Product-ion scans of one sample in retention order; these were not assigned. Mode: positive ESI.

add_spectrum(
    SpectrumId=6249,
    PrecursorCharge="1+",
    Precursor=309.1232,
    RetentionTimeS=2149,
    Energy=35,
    msms={130.1372: 12, 159.0660: 38, 160.1702: 4, 188.1127: 8, 192.0599: 2, 263.1189: 88, 264.2180: 16, 273.1021: 1, 291.0909: 100, 292.1953: 20}
)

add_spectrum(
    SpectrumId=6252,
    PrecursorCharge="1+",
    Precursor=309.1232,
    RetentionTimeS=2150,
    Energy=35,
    msms={130.0132: 10, 159.0710: 40, 160.1564: 5, 188.0840: 10, 192.0661: 2, 263.1363: 85, 264.1273: 17, 273.0594: 2, 291.0677: 100, 292.0729: 21}
)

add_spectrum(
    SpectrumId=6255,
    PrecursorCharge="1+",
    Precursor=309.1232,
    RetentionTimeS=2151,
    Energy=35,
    msms={130.0646: 9, 159.0634: 42, 160.1761: 4, 188.0184: 9, 192.0457: 3, 263.1549: 87, 264.1198: 16, 273.2031: 2, 291.1080: 100, 292.0777: 19}
)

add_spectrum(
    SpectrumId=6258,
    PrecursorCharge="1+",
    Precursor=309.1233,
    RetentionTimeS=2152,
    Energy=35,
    msms={130.0888: 13, 132.0879: 2, 159.0956: 40, 160.0572: 4, 188.1672: 9, 191.9913: 3, 263.1068: 86, 264.1892: 18, 291.1051: 100, 292.1179: 22}
)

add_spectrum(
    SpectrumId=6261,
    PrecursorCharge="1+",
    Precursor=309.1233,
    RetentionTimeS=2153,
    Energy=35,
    msms={130.1258: 11, 159.0458: 46, 160.0347: 5, 188.1317: 9, 189.1548: 2, 192.1003: 3, 263.0984: 85, 264.1722: 16, 291.1238: 100, 292.0915: 22}
)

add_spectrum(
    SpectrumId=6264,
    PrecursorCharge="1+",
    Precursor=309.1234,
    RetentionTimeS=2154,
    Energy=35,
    msms={105.0143: 1, 130.1081: 12, 159.1549: 38, 160.1125: 5, 188.1289: 10, 192.0209: 4, 263.1553: 85, 264.1642: 15, 291.1221: 100, 292.1639: 22}
)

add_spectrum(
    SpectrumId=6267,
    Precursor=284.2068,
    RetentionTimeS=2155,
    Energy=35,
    msms={133.0833: 1, 177.1800: 1, 239.0689: 100, 240.1795: 9}
)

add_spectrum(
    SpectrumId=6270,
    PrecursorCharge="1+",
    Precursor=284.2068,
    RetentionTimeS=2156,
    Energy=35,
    msms={133.0990: 1, 239.1313: 100, 240.2043: 8}
)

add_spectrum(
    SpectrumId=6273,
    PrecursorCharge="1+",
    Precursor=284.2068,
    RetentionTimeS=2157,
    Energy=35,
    msms={133.1205: 2, 177.1446: 1, 239.1025: 100, 240.0812: 8}
)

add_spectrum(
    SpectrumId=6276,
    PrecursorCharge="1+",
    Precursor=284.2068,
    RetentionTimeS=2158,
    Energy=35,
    msms={133.0821: 2, 177.1124: 1, 239.1431: 100, 240.2472: 8}
)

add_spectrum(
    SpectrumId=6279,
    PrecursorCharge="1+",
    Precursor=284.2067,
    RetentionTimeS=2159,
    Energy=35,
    msms={133.0635: 2, 177.1859: 1, 239.1023: 100, 240.1606: 9}
)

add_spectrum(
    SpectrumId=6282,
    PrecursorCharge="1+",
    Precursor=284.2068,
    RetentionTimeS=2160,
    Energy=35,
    msms={132.9939: 1, 239.1480: 100, 240.0993: 8}
)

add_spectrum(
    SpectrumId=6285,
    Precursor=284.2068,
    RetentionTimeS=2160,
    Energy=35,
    msms={133.0705: 2, 239.0696: 100, 240.2189: 8}
)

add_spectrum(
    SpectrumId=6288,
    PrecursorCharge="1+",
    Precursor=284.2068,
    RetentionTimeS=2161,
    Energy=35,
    msms={133.1259: 1, 177.0280: 1, 239.1374: 100, 240.1735: 9}
)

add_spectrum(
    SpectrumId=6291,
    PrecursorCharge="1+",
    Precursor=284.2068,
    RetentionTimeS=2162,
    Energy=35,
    msms={133.1670: 1, 239.1323: 100, 240.1633: 8}
)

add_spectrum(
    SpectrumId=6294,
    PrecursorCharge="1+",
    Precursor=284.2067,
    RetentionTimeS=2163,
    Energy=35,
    msms={133.0764: 2, 177.1553: 1, 239.0911: 100, 240.1732: 9}
)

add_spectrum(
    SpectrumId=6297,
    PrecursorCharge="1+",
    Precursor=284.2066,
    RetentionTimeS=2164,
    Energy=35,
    msms={89.0589: 1, 133.0649: 2, 176.9877: 1, 239.1099: 100, 240.1826: 10}
)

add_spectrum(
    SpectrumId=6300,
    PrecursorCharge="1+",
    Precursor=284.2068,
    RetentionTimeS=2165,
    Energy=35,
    msms={133.1390: 2, 239.1092: 100, 240.0962: 7}
)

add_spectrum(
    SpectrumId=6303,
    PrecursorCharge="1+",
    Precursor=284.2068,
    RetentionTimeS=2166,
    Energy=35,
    msms={133.1004: 2, 177.0364: 1, 239.1249: 100, 240.1349: 8}
)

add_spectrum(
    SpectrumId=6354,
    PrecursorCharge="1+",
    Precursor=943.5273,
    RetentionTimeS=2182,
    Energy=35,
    msms={423.3188: 41, 441.2897: 52, 581.4174: 14, 599.2152: 100, 605.1307: 21, 617.0331: 65, 635.1285: 14, 781.1637: 15, 796.6779: 23, 797.2826: 96}
)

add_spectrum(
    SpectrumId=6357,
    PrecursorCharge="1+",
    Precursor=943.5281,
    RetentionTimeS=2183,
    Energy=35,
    msms={423.2781: 28, 441.2874: 42, 581.4548: 11, 598.7928: 6, 599.4091: 69, 605.1798: 13, 616.9568: 50, 634.9509: 12, 781.0934: 10, 797.2001: 100}
)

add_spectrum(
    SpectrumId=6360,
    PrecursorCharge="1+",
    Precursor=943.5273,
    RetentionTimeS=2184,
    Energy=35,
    msms={405.4133: 5, 423.4015: 30, 441.2744: 48, 581.2888: 14, 599.2141: 75, 605.1221: 18, 617.0127: 57, 635.1627: 8, 781.2219: 7, 797.2609: 100}
)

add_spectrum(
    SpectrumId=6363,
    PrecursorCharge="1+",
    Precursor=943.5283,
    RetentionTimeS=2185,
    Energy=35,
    msms={405.4067: 6, 423.4068: 26, 441.3718: 41, 581.3644: 14, 599.2463: 75, 605.2045: 16, 616.9971: 45, 634.6372: 5, 781.1418: 7, 797.1246: 100}
)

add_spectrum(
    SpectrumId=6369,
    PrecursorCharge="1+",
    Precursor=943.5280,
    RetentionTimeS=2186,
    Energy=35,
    msms={405.3737: 6, 423.4752: 24, 441.2781: 45, 581.3500: 13, 599.3099: 69, 605.1597: 17, 616.9517: 43, 634.9773: 10, 781.2219: 7, 797.1008: 100}
)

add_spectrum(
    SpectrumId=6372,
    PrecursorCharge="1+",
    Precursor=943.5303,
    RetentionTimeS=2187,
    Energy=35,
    msms={405.4507: 6, 423.4749: 26, 441.3509: 48, 581.3721: 12, 599.1896: 66, 605.1869: 14, 616.9774: 51, 635.0240: 12, 780.9795: 9, 797.1112: 100}
)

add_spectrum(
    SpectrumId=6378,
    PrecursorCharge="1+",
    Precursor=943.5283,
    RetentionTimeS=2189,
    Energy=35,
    msms={405.4106: 7, 423.3828: 29, 441.3117: 48, 581.5493: 11, 599.2411: 70, 605.0750: 13, 616.9799: 45, 634.8931: 9, 781.2086: 7, 797.1130: 100}
)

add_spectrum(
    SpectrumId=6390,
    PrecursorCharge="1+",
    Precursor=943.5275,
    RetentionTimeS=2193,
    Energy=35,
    msms={423.4025: 27, 441.2265: 42, 458.7686: 4, 581.3827: 9, 599.2812: 68, 605.2116: 13, 617.0390: 38, 635.1194: 8, 781.0516: 5, 797.1561: 100}
)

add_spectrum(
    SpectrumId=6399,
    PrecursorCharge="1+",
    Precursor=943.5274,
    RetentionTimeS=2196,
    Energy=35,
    msms={423.2801: 24, 441.2693: 39, 442.3469: 11, 599.2417: 69, 600.3065: 16, 605.1489: 12, 617.0557: 49, 634.9401: 14, 797.1553: 100, 798.1682: 34}
)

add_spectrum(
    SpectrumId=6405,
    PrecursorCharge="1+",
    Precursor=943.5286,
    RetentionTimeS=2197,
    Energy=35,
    msms={423.3447: 27, 441.2913: 49, 581.3455: 13, 599.2687: 69, 600.2698: 20, 605.0715: 13, 617.0216: 53, 618.1606: 12, 797.1360: 100, 798.1897: 30}
)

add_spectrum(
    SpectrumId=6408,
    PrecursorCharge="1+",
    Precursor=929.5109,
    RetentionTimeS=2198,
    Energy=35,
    msms={423.3055: 33, 441.2020: 57, 458.6743: 5, 581.2653: 17, 599.2292: 100, 616.4988: 5, 617.1757: 44, 634.3495: 3, 635.0046: 10, 797.1703: 29}
)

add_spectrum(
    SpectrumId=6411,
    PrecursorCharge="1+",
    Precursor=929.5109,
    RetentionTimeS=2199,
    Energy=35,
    msms={405.3711: 8, 423.2843: 33, 441.2720: 58, 458.8362: 5, 581.3344: 23, 599.1694: 100, 616.9123: 55, 621.0541: 3, 634.9470: 9, 797.0765: 31}
)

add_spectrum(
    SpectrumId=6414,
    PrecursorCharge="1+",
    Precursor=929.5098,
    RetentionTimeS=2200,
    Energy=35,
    msms={405.3699: 7, 423.3029: 39, 441.2736: 53, 581.2483: 16, 599.1982: 100, 616.2996: 4, 617.0766: 53, 635.0754: 14, 753.1166: 3, 797.1973: 31}
)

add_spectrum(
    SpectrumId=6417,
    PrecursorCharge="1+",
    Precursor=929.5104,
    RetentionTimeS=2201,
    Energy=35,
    msms={405.3863: 7, 423.3082: 38, 441.2505: 51, 458.5337: 3, 581.2820: 21, 599.1942: 100, 616.9686: 45, 634.5354: 3, 635.1382: 10, 797.1321: 26}
)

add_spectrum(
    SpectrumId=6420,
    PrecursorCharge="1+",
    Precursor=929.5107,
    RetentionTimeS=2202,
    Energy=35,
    msms={405.4288: 7, 423.2795: 45, 441.1781: 69, 458.6942: 4, 581.5234: 18, 599.2538: 100, 616.9841: 57, 635.0058: 13, 796.7611: 4, 797.3656: 25}
)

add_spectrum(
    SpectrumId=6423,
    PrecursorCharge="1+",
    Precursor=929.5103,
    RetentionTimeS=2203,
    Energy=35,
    msms={405.3354: 8, 423.3335: 40, 441.3012: 58, 458.8191: 5, 581.3810: 22, 599.1774: 100, 616.4533: 8, 617.1005: 50, 635.0343: 10, 797.1769: 27}
)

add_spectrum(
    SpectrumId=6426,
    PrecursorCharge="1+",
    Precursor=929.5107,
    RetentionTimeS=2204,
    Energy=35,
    msms={405.3549: 5, 423.3462: 32, 441.2733: 51, 458.9459: 4, 581.3319: 16, 599.2207: 100, 616.3891: 6, 617.0212: 43, 635.1495: 8, 797.1564: 23}
)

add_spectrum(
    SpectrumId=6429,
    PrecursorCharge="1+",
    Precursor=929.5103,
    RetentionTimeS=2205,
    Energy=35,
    msms={405.4477: 5, 423.3085: 38, 441.2217: 50, 458.7238: 5, 581.3525: 18, 599.2184: 100, 616.9616: 55, 635.0585: 10, 767.0409: 4, 797.0841: 28}
)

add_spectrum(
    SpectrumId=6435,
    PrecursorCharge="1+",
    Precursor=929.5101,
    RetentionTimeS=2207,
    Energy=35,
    msms={423.3524: 40, 441.3052: 55, 458.9758: 5, 581.4156: 18, 599.2377: 100, 616.4178: 6, 617.0527: 47, 635.0349: 11, 767.2587: 3, 797.1406: 31}
)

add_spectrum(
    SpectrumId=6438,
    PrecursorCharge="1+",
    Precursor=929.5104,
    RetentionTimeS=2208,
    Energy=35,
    msms={351.3209: 3, 405.4708: 5, 423.3390: 39, 441.2509: 59, 458.9637: 3, 581.2906: 18, 599.2670: 100, 617.0419: 58, 634.9439: 15, 797.1824: 31}
)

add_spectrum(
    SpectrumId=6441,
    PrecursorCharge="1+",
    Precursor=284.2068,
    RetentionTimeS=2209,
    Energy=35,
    msms={133.0933: 2, 177.1035: 1, 239.1027: 100, 240.1037: 8}
)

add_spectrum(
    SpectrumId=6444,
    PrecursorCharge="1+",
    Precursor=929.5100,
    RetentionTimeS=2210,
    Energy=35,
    msms={405.4754: 6, 423.3904: 40, 441.2643: 52, 459.0443: 6, 581.3688: 20, 599.2351: 100, 616.9642: 76, 635.1661: 15, 767.0887: 8, 797.0909: 16}
)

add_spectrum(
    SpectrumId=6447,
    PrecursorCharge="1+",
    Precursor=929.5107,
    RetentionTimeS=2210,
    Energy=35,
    msms={405.3484: 7, 423.3802: 33, 441.3087: 54, 581.3351: 18, 599.2307: 100, 616.4390: 15, 617.0410: 69, 635.0032: 18, 767.1302: 8, 797.0363: 19}
)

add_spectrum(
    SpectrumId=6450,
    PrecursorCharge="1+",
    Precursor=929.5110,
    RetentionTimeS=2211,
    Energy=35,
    msms={405.3303: 5, 423.3073: 30, 441.2647: 51, 581.2675: 19, 599.3259: 100, 616.3569: 7, 617.1245: 70, 634.9914: 21, 766.9702: 8, 797.2426: 12}
)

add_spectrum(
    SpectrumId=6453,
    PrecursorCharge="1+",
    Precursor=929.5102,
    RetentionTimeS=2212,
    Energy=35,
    msms={405.4696: 5, 423.3275: 33, 441.2857: 48, 581.2809: 19, 599.2316: 100, 616.4641: 7, 617.1974: 71, 635.0136: 23, 767.0902: 8, 797.2211: 13}
)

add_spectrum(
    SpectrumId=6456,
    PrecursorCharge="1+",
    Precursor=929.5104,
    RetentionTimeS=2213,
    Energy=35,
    msms={423.4444: 33, 441.3087: 46, 458.7221: 6, 581.3979: 23, 599.2671: 100, 617.0428: 85, 635.0343: 22, 753.0835: 3, 766.9393: 9, 796.9147: 15}
)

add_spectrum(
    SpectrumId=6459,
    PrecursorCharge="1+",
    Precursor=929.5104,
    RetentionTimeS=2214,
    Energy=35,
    msms={405.3017: 6, 423.4131: 33, 441.2600: 49, 581.4481: 22, 599.2787: 100, 616.2629: 6, 617.0466: 80, 634.9581: 25, 766.9512: 11, 797.0416: 13}
)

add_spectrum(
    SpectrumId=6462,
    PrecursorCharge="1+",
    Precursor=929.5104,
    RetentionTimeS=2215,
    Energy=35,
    msms={405.3619: 6, 423.4241: 26, 441.2849: 46, 459.0567: 4, 581.4235: 15, 599.2183: 100, 616.9531: 74, 634.9879: 21, 767.1840: 9, 797.0692: 10}
)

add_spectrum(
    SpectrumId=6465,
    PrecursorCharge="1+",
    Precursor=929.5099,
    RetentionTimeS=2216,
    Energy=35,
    msms={423.3972: 30, 441.2793: 49, 459.1009: 5, 581.3765: 19, 599.2494: 100, 616.3887: 10, 617.0260: 72, 635.0977: 24, 767.1854: 8, 796.9816: 9}
)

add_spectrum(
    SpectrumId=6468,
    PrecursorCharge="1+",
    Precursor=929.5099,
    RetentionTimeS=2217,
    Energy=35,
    msms={405.3762: 5, 423.2813: 31, 441.3343: 47, 458.9168: 4, 581.4279: 18, 599.1998: 100, 616.8962: 83, 634.8962: 28, 766.9750: 10, 796.8802: 9}
)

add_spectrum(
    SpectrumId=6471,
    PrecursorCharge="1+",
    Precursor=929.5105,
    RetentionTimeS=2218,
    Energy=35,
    msms={383.3513: 3, 405.4962: 5, 423.3649: 24, 441.2231: 46, 581.3535: 17, 599.1975: 100, 616.9683: 74, 635.0000: 24, 767.0448: 11, 797.0331: 10}
)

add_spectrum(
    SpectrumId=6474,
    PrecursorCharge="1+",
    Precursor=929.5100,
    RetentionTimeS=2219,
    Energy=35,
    msms={405.4235: 5, 423.4510: 28, 441.3094: 45, 581.3637: 18, 599.3193: 100, 616.4275: 13, 617.0859: 71, 634.9229: 28, 767.1543: 11, 797.0859: 7}
)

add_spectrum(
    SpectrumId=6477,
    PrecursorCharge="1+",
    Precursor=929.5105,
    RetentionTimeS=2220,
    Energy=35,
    msms={423.3749: 34, 441.3068: 50, 581.3345: 17, 598.7388: 20, 599.3765: 100, 616.3939: 13, 617.0397: 84, 634.9362: 27, 766.9288: 13, 797.1141: 12}
)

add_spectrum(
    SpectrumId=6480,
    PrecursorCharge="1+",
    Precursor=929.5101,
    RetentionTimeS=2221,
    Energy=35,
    msms={423.4384: 28, 441.3589: 48, 459.0170: 3, 581.3152: 14, 599.2091: 100, 616.3251: 7, 616.9922: 86, 634.9374: 24, 767.1381: 7, 797.0603: 13}
)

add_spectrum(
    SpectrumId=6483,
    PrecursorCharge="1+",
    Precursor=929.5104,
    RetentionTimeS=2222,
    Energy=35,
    msms={423.3326: 32, 441.2825: 45, 581.3135: 17, 599.2096: 100, 616.3411: 4, 617.0632: 67, 634.4464: 5, 635.1445: 22, 766.5726: 5, 797.1558: 7}
)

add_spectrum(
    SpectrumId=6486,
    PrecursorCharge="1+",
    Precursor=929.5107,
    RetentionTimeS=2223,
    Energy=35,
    msms={405.3110: 7, 423.2764: 35, 441.3492: 48, 581.3533: 16, 599.2236: 100, 616.4180: 7, 617.0260: 76, 635.1322: 20, 767.3071: 5, 796.9545: 9}
)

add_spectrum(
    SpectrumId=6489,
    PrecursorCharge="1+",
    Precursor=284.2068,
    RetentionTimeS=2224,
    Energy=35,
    msms={133.1025: 2, 177.1949: 1, 239.1639: 100, 240.2581: 8}
)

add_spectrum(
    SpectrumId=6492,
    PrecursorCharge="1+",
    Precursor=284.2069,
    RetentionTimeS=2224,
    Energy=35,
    msms={133.0335: 2, 177.1603: 1, 239.1169: 100, 240.1731: 8}
)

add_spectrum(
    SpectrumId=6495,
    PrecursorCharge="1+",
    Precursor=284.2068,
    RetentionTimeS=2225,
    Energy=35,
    msms={133.1206: 1, 177.1875: 1, 239.1301: 100, 240.0456: 9}
)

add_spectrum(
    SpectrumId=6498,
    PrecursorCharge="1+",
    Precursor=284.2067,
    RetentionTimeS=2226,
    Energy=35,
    msms={133.0794: 1, 177.0946: 1, 239.0936: 100, 240.1435: 7}
)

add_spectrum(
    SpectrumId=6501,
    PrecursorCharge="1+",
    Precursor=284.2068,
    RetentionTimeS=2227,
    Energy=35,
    msms={133.0795: 1, 177.0469: 1, 239.1524: 100, 240.1302: 7}
)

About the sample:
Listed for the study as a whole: Lotus japonicus, blank sample
Mass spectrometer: LTQ-FT (Thermo Fisher Scientific)
Run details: ecotype: MG-20; tissue: flower; organism: Lotus japonicus
Dataset: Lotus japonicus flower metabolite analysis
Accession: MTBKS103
